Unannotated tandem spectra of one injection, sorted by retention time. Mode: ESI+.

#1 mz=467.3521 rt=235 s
large (over 30%)	241.9418 405.0866 423.1779 448.1518
medium (10 to 30%)	154.1155 182.8655 184.9595 197.1784 210.0217 257.0047 260.9938 290.0667 326.1780 341.0218 362.0810 365.0264 402.8656 407.0532 411.0567 420.0166 427.2724 431.9995 433.4279 434.0534 435.9743 440.0531 448.9807 451.2893

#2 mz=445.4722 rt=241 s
large (over 30%)	133.0588 145.0673 177.0777 239.1288 251.0987 283.0901 295.2462 357.2357 401.2131 427.2251 428.3008 429.1670
medium (10 to 30%)	163.1679 188.9995 189.2010 195.1118 207.0058 214.9943 221.0293 235.0129 260.1180 275.1784 292.9592 339.0486 353.9911 411.0379 426.2272 437.4907

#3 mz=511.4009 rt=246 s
large (over 30%)	405.1330 467.2458
medium (10 to 30%)	215.1036 379.1003 409.1810 423.1895 468.2464 480.0663
small (up to 10%)	170.9500 247.9952 272.9599 274.0217 283.1564 284.8972 285.9907 326.2408 333.9600 336.9596 367.2759 374.1159 377.0528 387.8677 397.9615 427.2099 428.9280 448.9902 449.2461 493.3744

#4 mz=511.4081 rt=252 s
large (over 30%)	267.2762 334.1223 356.4292 431.8969 448.3046 467.1742 471.3033 492.0699 492.9173 493.1570 493.3751 494.0977
medium (10 to 30%)	249.0461 267.9387 302.0219 316.2745 325.7407 336.0229 423.1415 428.0536 449.1916 457.2698 458.9631 465.1994 467.3642 477.2470 480.1526 495.2286

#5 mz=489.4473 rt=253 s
large (over 30%)	177.1032 215.0454 221.1359 239.1031 257.0865 266.0220 283.1378 295.1160 339.1404 383.1532 397.0952 401.1667 424.0875 428.1457 445.0796 445.2410 455.1845 471.1013 472.1295 473.1312
medium (10 to 30%)	194.0472 245.1010 251.0669 327.2456 358.0770 412.1782 430.0386 470.0748

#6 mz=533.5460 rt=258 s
large (over 30%)	177.0518 215.1164 221.0921 283.1605 295.1959 339.1780 383.1119 427.2173 445.2267 489.2193
medium (10 to 30%)	189.0302 195.0296 216.0758 239.1313 251.0904 251.9509 259.0511 284.1675 401.1378 486.1806 488.7947 490.2051 514.3165 515.0035 515.2288 516.2859
small (up to 10%)	357.0505 358.1905

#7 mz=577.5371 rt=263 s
large (over 30%)	177.1002 215.0648 221.0974 239.0776 251.0701 283.1353 339.1785 383.1914 427.1598 445.2107 489.1954 533.1376 561.1276
medium (10 to 30%)	176.8340 178.0613 189.0582 232.9644 264.9406 295.2747 308.9933 384.0908 401.2108 470.7092 498.8826 515.1106 534.1832 559.3479 568.7739

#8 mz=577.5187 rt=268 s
large (over 30%)	177.0428 215.0510 221.0987 239.1387 251.1833 283.1686 295.2039 327.1230 366.6858 427.3102 445.0256 471.2178 489.2197 516.0441 533.1636 559.2524 561.1951
medium (10 to 30%)	265.0999 284.1964 328.1698 339.0184 383.2048 407.8361 427.0182 446.2057 490.2264 514.0247 560.1481

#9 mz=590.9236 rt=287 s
large (over 30%)	307.0678
medium (10 to 30%)	305.0712 308.1044
small (up to 10%)	306.1272

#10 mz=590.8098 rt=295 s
large (over 30%)	305.0641 307.0785
medium (10 to 30%)	308.0544
small (up to 10%)	193.0157 269.1957 306.1826 347.0780 349.1752 351.0286 443.1216 450.1444 455.9918 458.2906 459.2949 466.0999 526.0844 528.2424 534.1967 544.0986 553.1122 559.1080 562.8719 571.0977 572.1768 572.8971 573.1514 573.8741 574.1448

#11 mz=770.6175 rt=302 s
large (over 30%)	753.3560 754.3591
medium (10 to 30%)	333.1261
small (up to 10%)	334.1365 361.1164 377.1457 378.1083 380.1160 415.0830 417.2444 424.9906 447.0693 459.0349 460.2298 474.0536 546.1159 559.0975 577.1012 619.0185 622.3893 665.2076 689.1154 707.0432 709.3819 724.2966 751.0830 752.2126 752.8806

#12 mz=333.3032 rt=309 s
large (over 30%)	289.0660
medium (10 to 30%)	257.0385 315.0743
small (up to 10%)	215.0211 233.0426 247.0926 275.0096 283.0128 290.0466 300.9659 313.2678 316.1039

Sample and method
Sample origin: Fungi
Acquired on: amaZon X
Preparation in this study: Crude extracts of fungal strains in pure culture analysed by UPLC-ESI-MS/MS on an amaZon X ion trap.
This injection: setting: root endosphere isolate; method: UPLC-ESI-MS/MS, amaZon X; material: crude extract of pure fungal culture
Dataset: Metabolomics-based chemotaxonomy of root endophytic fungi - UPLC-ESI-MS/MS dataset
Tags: Endophytes, Fungi
